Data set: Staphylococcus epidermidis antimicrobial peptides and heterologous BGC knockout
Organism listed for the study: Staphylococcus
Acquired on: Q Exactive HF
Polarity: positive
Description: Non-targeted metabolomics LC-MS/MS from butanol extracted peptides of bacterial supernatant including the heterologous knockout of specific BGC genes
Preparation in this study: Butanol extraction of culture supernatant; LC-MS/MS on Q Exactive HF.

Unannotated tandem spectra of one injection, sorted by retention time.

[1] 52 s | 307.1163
(307.119, 100) (303.315, 5) (280.125, 4) (251.034, 6) (233.025, 4)
(218.965, 8) (218.939, 11) (137.071, 10)

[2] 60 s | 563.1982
(535.205, 13) (353.061, 17) (343.078, 100) (246.052, 7) (219.088, 12)
(219.063, 12) (157.016, 6) (121.997, 6) (113.995, 7) (96.069, 7)

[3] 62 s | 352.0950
(329.079, 68) (311.069, 40) (285.090, 100) (283.073, 23) (281.058, 23)
(267.079, 75) (229.027, 16) (224.996, 11) (219.070, 11) (187.017, 16)

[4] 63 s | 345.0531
(335.091, 27) (317.053, 100) (303.334, 5) (301.064, 10) (299.046, 9)
(271.053, 7) (219.079, 12) (84.960, 3)

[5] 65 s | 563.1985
(535.200, 19) (371.071, 6) (357.076, 6) (353.060, 14) (343.077, 100)
(337.086, 7) (303.333, 7) (302.911, 4) (217.772, 14) (217.746, 7)

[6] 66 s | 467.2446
(467.245, 100) (449.236, 13) (403.226, 14) (307.196, 7) (303.321, 10)
(176.898, 5) (112.866, 6) (110.137, 6) (59.042, 5)

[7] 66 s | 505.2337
(331.119, 25) (313.107, 100) (303.123, 17) (295.232, 6) (295.096, 9)
(285.112, 37) (219.094, 11) (219.070, 8) (102.971, 9) (84.960, 63)

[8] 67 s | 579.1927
(551.200, 24) (533.186, 9) (369.055, 25) (359.072, 100) (341.061, 26)
(337.087, 14) (323.051, 9) (272.003, 9) (219.087, 6) (217.074, 11)

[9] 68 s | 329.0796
(329.080, 19) (319.096, 39) (311.068, 12) (301.085, 100) (301.029, 17)
(285.089, 26) (283.073, 15) (267.079, 18) (219.086, 10) (141.995, 6)

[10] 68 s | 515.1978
(497.229, 9) (491.139, 7) (487.203, 100) (337.085, 37) (323.072, 22)
(295.077, 8) (224.003, 9) (193.134, 12) (105.929, 7) (70.065, 11)

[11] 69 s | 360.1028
(337.087, 100) (309.093, 19) (307.076, 11) (291.081, 16) (253.029, 10)
(224.004, 17) (219.075, 16) (193.134, 25) (137.071, 8) (70.066, 20)

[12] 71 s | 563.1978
(535.203, 17) (371.072, 4) (353.061, 14) (343.077, 100) (337.090, 6)
(325.066, 3)

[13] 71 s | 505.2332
(477.207, 5) (331.118, 27) (313.107, 100) (303.123, 19) (295.096, 11)
(285.112, 30) (267.102, 6) (219.101, 4) (102.971, 7) (84.960, 63)

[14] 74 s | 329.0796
(329.081, 11) (319.096, 36) (311.069, 7) (301.086, 100) (301.030, 7)
(285.089, 15) (283.072, 10) (283.020, 7) (267.079, 11) (84.960, 8)

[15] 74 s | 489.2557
(315.138, 37) (303.319, 7) (297.130, 100) (287.146, 23) (269.136, 9)
(251.126, 8) (233.812, 7) (218.881, 13) (218.856, 21) (193.134, 18)

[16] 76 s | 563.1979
(535.203, 21) (371.071, 6) (353.061, 15) (343.077, 100) (337.087, 7)
(325.066, 4) (217.146, 3)

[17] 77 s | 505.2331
(477.201, 9) (331.117, 28) (313.107, 100) (303.123, 20) (295.096, 10)
(285.112, 38) (267.101, 5) (217.213, 6) (102.971, 9) (84.960, 55)

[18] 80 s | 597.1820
(582.757, 5) (569.183, 11) (368.065, 5) (353.060, 17) (343.077, 100)
(341.180, 4) (325.065, 4) (303.340, 5) (303.308, 6) (60.060, 4)

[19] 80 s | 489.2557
(479.276, 6) (315.140, 47) (297.130, 100) (287.144, 24) (279.117, 7)
(269.134, 8) (260.966, 5) (251.125, 9) (218.880, 23) (193.134, 16)

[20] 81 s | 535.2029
(535.203, 18) (343.077, 100) (315.067, 6) (303.326, 5) (219.107, 10)
(192.979, 4) (122.954, 4) (58.015, 3)

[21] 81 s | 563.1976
(535.204, 18) (371.071, 5) (353.061, 15) (343.077, 100) (337.088, 8)

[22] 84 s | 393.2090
(393.207, 100) (343.213, 5) (309.090, 9) (303.328, 6) (300.111, 5)
(235.120, 4) (219.100, 14)

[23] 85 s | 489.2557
(461.264, 6) (315.140, 50) (303.324, 9) (297.130, 100) (287.145, 25)
(279.120, 9) (269.133, 13) (251.124, 7) (193.134, 18) (92.867, 5)

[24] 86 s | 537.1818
(509.188, 28) (345.072, 4) (343.076, 9) (337.088, 13) (317.061, 100)
(256.044, 4) (193.133, 3)

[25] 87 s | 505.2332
(331.117, 25) (313.107, 100) (303.122, 15) (295.096, 10) (285.112, 33)
(267.102, 4) (102.971, 9) (84.960, 55)

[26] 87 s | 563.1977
(535.204, 17) (371.071, 5) (353.061, 15) (343.077, 100) (337.088, 8)
(325.066, 4)

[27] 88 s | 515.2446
(515.244, 100) (497.233, 26) (469.234, 6) (451.228, 15) (423.229, 6)
(346.358, 4) (341.080, 12) (323.117, 5) (219.117, 7) (219.094, 14)

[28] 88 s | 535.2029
(535.203, 23) (462.394, 4) (343.077, 100) (325.064, 5) (303.342, 6)
(287.884, 3) (217.046, 23)

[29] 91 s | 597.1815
(569.190, 12) (371.073, 5) (353.061, 19) (343.077, 100) (325.068, 4)

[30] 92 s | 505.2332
(331.117, 27) (313.107, 100) (303.122, 17) (295.096, 10) (285.112, 36)
(267.101, 6) (102.971, 7) (84.960, 59)

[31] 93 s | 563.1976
(535.204, 19) (371.073, 5) (353.061, 17) (343.077, 100) (337.088, 8)
(325.066, 4)

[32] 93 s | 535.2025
(535.201, 24) (343.077, 100) (341.079, 3) (325.068, 5) (303.330, 5)
(297.070, 4) (217.773, 13)

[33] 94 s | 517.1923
(499.236, 5) (489.218, 8) (343.077, 100) (325.112, 9) (325.061, 6)
(303.321, 7) (217.035, 23) (217.007, 11)

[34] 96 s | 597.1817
(569.186, 10) (517.222, 5) (371.073, 6) (353.061, 16) (343.077, 100)
(325.066, 4)

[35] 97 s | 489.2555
(479.271, 6) (315.139, 48) (303.337, 8) (297.130, 100) (287.145, 17)
(269.135, 11) (251.124, 10) (217.170, 13) (217.143, 19) (193.134, 17)

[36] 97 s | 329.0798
(329.081, 10) (319.096, 39) (301.086, 100) (285.089, 6) (283.074, 9)
(267.077, 4) (84.960, 7)

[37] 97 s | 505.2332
(336.123, 3) (331.117, 25) (313.107, 100) (303.123, 22) (295.098, 8)
(285.112, 35) (267.102, 6) (102.971, 8) (84.960, 67)

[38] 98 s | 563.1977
(535.204, 18) (371.072, 6) (353.061, 17) (343.077, 100) (337.087, 8)
(325.066, 4)

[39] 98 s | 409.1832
(409.182, 100) (368.135, 4) (343.076, 14) (303.352, 5) (303.316, 6)
(203.053, 66) (51.067, 4) (50.970, 5)

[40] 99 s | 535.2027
(535.205, 22) (343.077, 100) (325.066, 5) (303.341, 4) (217.034, 12)

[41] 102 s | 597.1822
(569.187, 11) (371.071, 5) (353.061, 16) (343.077, 100) (325.066, 4)

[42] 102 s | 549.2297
(549.230, 100) (531.218, 25) (513.213, 9) (485.212, 15) (418.926, 6)
(343.078, 7) (341.080, 10) (323.117, 16) (277.112, 6) (218.989, 15)

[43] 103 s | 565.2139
(537.219, 22) (371.073, 6) (353.062, 16) (345.078, 6) (343.077, 100)
(343.029, 4) (325.066, 4) (303.322, 5) (217.133, 6) (217.107, 8)

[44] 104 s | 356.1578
(356.158, 100) (342.081, 5) (333.054, 2) (328.049, 3) (317.059, 9)
(303.324, 3) (286.009, 2) (217.067, 12) (91.058, 4)

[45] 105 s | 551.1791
(343.077, 100) (325.113, 7) (325.065, 7) (307.103, 3) (307.059, 3)
(297.069, 4) (288.072, 5) (270.060, 3) (219.110, 7)

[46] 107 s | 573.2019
(374.429, 3) (347.090, 8) (345.073, 4) (329.081, 36) (319.096, 40)
(303.326, 5) (301.086, 100) (283.076, 9) (216.904, 25)

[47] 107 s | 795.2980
(569.188, 44) (494.516, 6) (343.076, 100) (303.335, 20)

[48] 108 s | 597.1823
(569.188, 11) (371.072, 6) (353.061, 16) (343.077, 100) (325.066, 4)

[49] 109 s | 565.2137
(537.219, 18) (353.061, 14) (343.077, 100) (89.060, 5)

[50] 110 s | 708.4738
(303.326, 12) (81.952, 5) (74.097, 100) (57.070, 15)

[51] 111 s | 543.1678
(318.062, 12) (317.058, 100) (303.341, 4) (300.049, 4) (299.048, 11)
(271.051, 6) (70.066, 5)

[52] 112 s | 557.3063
(557.307, 79) (347.205, 17) (331.113, 25) (329.710, 8) (321.131, 29)
(318.059, 8) (313.103, 100) (303.328, 9) (303.120, 59) (219.113, 24)

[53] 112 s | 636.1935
(392.069, 21) (382.088, 100) (364.077, 55) (353.060, 5) (346.068, 12)
(343.076, 20) (303.336, 6) (235.020, 15) (130.065, 5) (124.089, 4)

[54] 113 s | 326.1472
(326.148, 100) (321.109, 5) (303.100, 16) (289.073, 5) (271.061, 5)
(219.109, 11) (185.108, 5) (156.081, 7) (136.062, 12) (103.101, 3)

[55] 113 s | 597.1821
(569.188, 10) (371.072, 3) (353.061, 16) (343.077, 100)

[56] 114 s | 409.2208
(409.222, 100) (381.073, 7) (359.244, 5) (303.331, 7) (219.124, 11)
(219.098, 7) (181.904, 4) (60.017, 4)

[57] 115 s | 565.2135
(537.218, 17) (353.060, 17) (343.077, 100) (319.097, 3) (301.086, 9)

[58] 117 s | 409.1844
(409.183, 100) (311.717, 4) (303.335, 7) (156.979, 5) (151.084, 5)
(111.949, 4) (64.904, 4)

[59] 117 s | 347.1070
(347.107, 100) (329.095, 5) (319.074, 59) (301.063, 4) (267.132, 4)
(258.058, 4) (217.850, 9) (217.044, 7) (196.095, 9) (139.084, 32)

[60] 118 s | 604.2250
(392.074, 19) (382.087, 100) (364.077, 52) (303.328, 7) (235.019, 13)
(219.124, 20) (212.980, 6) (61.041, 8)

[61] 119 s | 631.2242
(603.227, 10) (409.086, 69) (402.349, 6) (391.076, 100) (373.068, 8)
(303.326, 14) (303.046, 12) (300.022, 15) (299.013, 23) (210.984, 8)

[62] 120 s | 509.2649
(391.078, 5) (333.133, 42) (315.123, 100) (305.139, 36) (303.342, 9)
(297.113, 8) (287.128, 52) (269.117, 16) (102.971, 10) (84.960, 75)

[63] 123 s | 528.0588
(421.002, 6) (397.000, 5) (384.996, 7) (366.006, 30) (361.000, 66)
(342.990, 100) (324.980, 4) (303.324, 6) (138.116, 3)

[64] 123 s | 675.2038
(629.197, 4) (545.102, 3) (392.071, 20) (382.088, 100) (364.077, 58)
(349.731, 3) (346.070, 4) (235.020, 14) (130.065, 4)

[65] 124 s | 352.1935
(352.194, 100) (342.129, 11) (324.119, 3) (238.126, 84) (136.062, 3)
(73.065, 3) (69.070, 6)

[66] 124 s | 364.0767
(364.077, 100) (359.108, 16) (346.068, 20) (341.101, 30) (295.019, 8)
(235.019, 85) (228.014, 17) (219.105, 21) (168.014, 7) (136.062, 7)

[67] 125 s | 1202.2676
(770.164, 25) (757.083, 15) (756.070, 6) (608.109, 51) (595.028, 100)
(594.024, 85) (479.052, 8) (356.070, 24) (342.989, 8) (219.103, 12)

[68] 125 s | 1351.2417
(966.766, 4) (757.082, 11) (756.068, 9) (665.488, 4) (595.031, 100)
(594.929, 6) (594.025, 50) (360.999, 6) (342.988, 5) (303.337, 11)

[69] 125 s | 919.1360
(595.030, 100) (594.025, 20) (526.342, 6) (462.447, 5) (425.890, 6)
(360.999, 17) (342.990, 23) (303.328, 9) (301.068, 5) (280.725, 4)

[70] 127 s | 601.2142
(573.221, 16) (355.077, 5) (345.093, 100) (327.081, 4) (284.076, 6)
(266.065, 3) (219.106, 10) (142.019, 3)

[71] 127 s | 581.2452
(553.247, 17) (462.544, 4) (429.218, 4) (371.429, 4) (355.076, 7)
(345.093, 100) (319.849, 4) (303.336, 8) (284.079, 6) (51.033, 4)

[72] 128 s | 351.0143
(351.015, 100) (346.094, 9) (333.090, 3) (303.341, 4) (249.070, 5)
(188.071, 5) (181.036, 7) (179.040, 88) (178.032, 27) (146.060, 4)

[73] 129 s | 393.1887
(393.187, 100) (314.992, 11) (306.334, 4) (302.993, 5) (218.784, 10)
(186.036, 5) (179.040, 18) (178.033, 18) (162.038, 4) (126.865, 4)

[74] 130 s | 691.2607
(573.219, 9) (463.132, 18) (445.126, 7) (345.093, 100) (345.044, 5)
(327.080, 8) (303.319, 5) (284.076, 4) (217.126, 25) (144.953, 4)

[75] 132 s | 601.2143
(573.217, 17) (355.076, 4) (345.142, 3) (345.093, 100) (303.317, 4)
(284.075, 8) (217.118, 4) (217.092, 13)

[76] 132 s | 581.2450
(553.251, 24) (355.076, 4) (353.118, 4) (345.092, 100) (307.107, 3)
(303.325, 6) (284.076, 7) (130.065, 3) (120.081, 4) (86.097, 4)

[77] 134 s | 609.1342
(581.137, 24) (399.122, 8) (381.009, 49) (362.999, 33) (353.013, 100)
(345.093, 54) (337.016, 22) (335.004, 9) (307.008, 31) (219.103, 18)

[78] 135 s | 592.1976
(455.136, 8) (352.071, 7) (347.070, 16) (334.059, 7) (319.074, 100)
(303.327, 8) (300.055, 14) (275.012, 7) (217.129, 17) (217.102, 15)

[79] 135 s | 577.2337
(349.106, 9) (345.092, 5) (331.097, 32) (321.112, 36) (303.102, 100)
(285.091, 9) (216.973, 27) (216.948, 9) (200.098, 4)

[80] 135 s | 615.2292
(587.232, 31) (387.104, 4) (369.092, 6) (359.108, 94) (355.076, 5)
(345.092, 100) (298.091, 7) (284.076, 8) (217.136, 18) (120.081, 4)

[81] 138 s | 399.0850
(399.086, 100) (381.072, 12) (297.015, 14) (279.006, 20) (269.130, 30)
(257.026, 11) (221.048, 63) (219.104, 10) (219.083, 31) (145.075, 13)

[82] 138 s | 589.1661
(561.173, 33) (381.008, 47) (362.998, 39) (353.013, 100) (340.141, 5)
(337.018, 16) (335.002, 13) (307.008, 31) (303.331, 6) (166.096, 5)

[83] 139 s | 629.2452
(617.805, 7) (601.249, 16) (454.181, 6) (393.092, 14) (375.083, 7)
(359.109, 100) (319.831, 6) (316.103, 6) (303.319, 7) (298.090, 8)

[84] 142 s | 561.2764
(533.281, 100) (404.202, 13) (392.203, 10) (390.186, 12) (353.120, 15)
(325.124, 12) (307.113, 16) (181.171, 14) (154.159, 15) (86.097, 43)

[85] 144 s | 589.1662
(561.169, 29) (399.120, 8) (381.148, 6) (381.009, 42) (362.999, 38)
(353.013, 100) (337.019, 22) (335.004, 12) (325.122, 8) (307.007, 25)

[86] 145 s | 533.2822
(533.283, 100) (443.092, 22) (404.206, 15) (392.201, 11) (390.187, 16)
(343.076, 12) (219.114, 22) (181.170, 14) (154.159, 18) (86.097, 21)

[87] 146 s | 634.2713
(408.102, 6) (398.119, 100) (397.121, 4) (380.109, 21) (362.100, 7)
(303.332, 5) (233.129, 4) (130.065, 11) (70.066, 16)

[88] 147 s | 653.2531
(398.120, 6) (387.315, 6) (383.023, 9) (372.100, 100) (354.090, 16)
(321.342, 5) (226.936, 6) (219.110, 22) (153.880, 5) (130.065, 7)

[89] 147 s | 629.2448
(601.249, 24) (393.091, 7) (375.082, 6) (369.093, 3) (359.108, 100)
(302.037, 4) (298.091, 12) (286.095, 4) (219.087, 12) (210.983, 3)

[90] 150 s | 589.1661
(561.170, 28) (399.121, 8) (381.009, 33) (362.998, 36) (353.013, 100)
(337.017, 22) (319.150, 8) (307.009, 27) (219.119, 18) (74.097, 7)

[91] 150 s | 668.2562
(622.254, 6) (432.106, 5) (408.102, 9) (398.119, 100) (380.108, 35)
(362.097, 12) (359.108, 10) (337.103, 5) (217.804, 10) (130.065, 12)

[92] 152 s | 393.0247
(393.026, 100) (314.993, 45) (302.994, 15) (275.056, 30) (255.066, 13)
(204.048, 15) (186.038, 19) (179.040, 78) (178.032, 68) (162.037, 20)

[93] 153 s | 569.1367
(569.138, 15) (356.105, 3) (345.030, 4) (333.089, 100) (315.080, 6)
(315.043, 6) (272.073, 13) (219.109, 8) (156.010, 4) (70.066, 3)

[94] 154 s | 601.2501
(601.252, 18) (359.108, 100) (346.958, 6) (303.315, 5) (298.091, 12)
(280.079, 3)

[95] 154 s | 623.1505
(595.156, 22) (381.009, 45) (362.999, 39) (359.108, 37) (353.013, 100)
(337.019, 21) (335.004, 8) (307.008, 28) (298.091, 5) (255.066, 4)

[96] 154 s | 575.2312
(557.186, 19) (334.092, 12) (333.089, 100) (315.080, 6) (272.074, 8)
(219.173, 4)

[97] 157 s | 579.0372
(579.037, 100) (463.306, 5) (361.103, 6) (361.001, 62) (359.106, 6)
(342.990, 94) (324.980, 6) (218.104, 22) (145.152, 5) (66.008, 5)

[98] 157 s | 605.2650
(363.119, 6) (362.350, 6) (345.113, 34) (344.960, 16) (340.135, 5)
(335.128, 36) (317.117, 100) (303.336, 6) (299.109, 6) (260.045, 5)

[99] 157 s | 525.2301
(525.225, 100) (496.832, 11) (405.427, 4) (393.189, 5) (347.254, 7)
(144.996, 5) (133.836, 4) (64.029, 4)

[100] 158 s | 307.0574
(307.058, 100) (303.345, 7) (301.179, 5) (136.039, 20) (132.057, 6)
(106.042, 10) (78.047, 9) (63.062, 4)

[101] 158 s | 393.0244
(393.026, 100) (333.003, 11) (314.994, 40) (302.994, 14) (275.054, 22)
(204.047, 11) (186.036, 11) (179.040, 71) (178.032, 64) (162.037, 24)

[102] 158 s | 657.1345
(629.138, 18) (393.090, 29) (381.008, 37) (375.082, 20) (362.997, 36)
(353.013, 100) (337.018, 22) (307.008, 28) (303.323, 15) (216.951, 37)

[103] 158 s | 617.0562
(381.008, 39) (362.997, 31) (356.177, 5) (353.014, 100) (337.019, 23)
(307.010, 29) (303.350, 6) (303.316, 11) (216.951, 39) (139.815, 5)

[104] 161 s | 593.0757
(578.031, 12) (527.259, 4) (357.030, 39) (339.017, 100) (329.033, 39)
(311.023, 46) (303.333, 13) (199.964, 4) (180.900, 4) (84.960, 25)

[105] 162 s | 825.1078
(589.061, 100) (571.052, 10) (353.013, 40) (335.003, 6) (307.008, 40)
(303.331, 3)

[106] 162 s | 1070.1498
(1047.345, 4) (581.054, 24) (563.043, 100) (340.976, 6) (330.990, 13)
(326.996, 24) (312.981, 19) (298.997, 4) (219.121, 8) (219.097, 7)

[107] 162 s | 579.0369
(579.037, 100) (366.008, 3) (361.000, 58) (343.039, 3) (342.990, 87)
(324.982, 4) (218.950, 5)

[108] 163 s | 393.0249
(393.026, 100) (333.004, 15) (314.993, 44) (302.993, 14) (275.054, 9)
(217.958, 12) (186.037, 15) (179.040, 66) (178.032, 67) (162.037, 19)

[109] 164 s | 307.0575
(307.058, 100) (289.177, 6) (185.074, 6) (165.066, 5) (136.039, 38)
(132.057, 9) (125.002, 4) (106.042, 18) (78.047, 9) (69.071, 7)

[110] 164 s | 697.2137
(669.216, 14) (403.076, 7) (393.093, 100) (375.082, 32) (351.098, 8)
(350.998, 34) (342.988, 5) (332.074, 5) (302.038, 22) (130.065, 7)

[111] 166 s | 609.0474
(609.048, 100) (594.027, 12) (566.022, 3) (361.000, 44) (342.990, 57)
(303.330, 3) (219.111, 8)

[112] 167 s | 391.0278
(391.027, 80) (368.077, 32) (312.996, 54) (300.996, 17) (295.021, 23)
(258.013, 27) (186.037, 24) (179.040, 100) (178.032, 55) (162.037, 27)

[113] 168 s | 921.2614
(645.135, 100) (627.123, 35) (599.129, 5) (550.049, 14) (536.068, 7)
(518.063, 5) (445.015, 57) (365.983, 6) (350.997, 88) (303.337, 9)

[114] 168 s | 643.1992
(368.076, 13) (367.073, 100) (350.998, 7) (349.064, 6) (303.319, 4)
(276.018, 27) (275.013, 10) (258.012, 6) (217.825, 5) (217.799, 10)

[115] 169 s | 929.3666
(929.366, 100) (827.324, 21) (605.243, 5) (542.212, 35) (513.186, 3)
(503.205, 7) (382.150, 4) (379.178, 3) (319.119, 6) (303.330, 5)

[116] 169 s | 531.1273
(531.126, 37) (441.095, 100) (429.061, 4) (423.085, 4) (353.088, 4)
(339.027, 4) (321.016, 7) (285.039, 7) (217.766, 11) (113.021, 10)

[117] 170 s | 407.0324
(366.006, 17) (364.985, 3) (361.001, 65) (352.988, 4) (350.996, 7)
(342.990, 100) (324.980, 5) (303.340, 5) (260.074, 3) (150.023, 3)

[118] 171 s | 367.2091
(367.209, 100) (362.003, 10) (361.000, 1) (352.998, 1) (349.199, 2)
(343.993, 15) (342.991, 2) (325.985, 1) (279.157, 3) (217.946, 2)
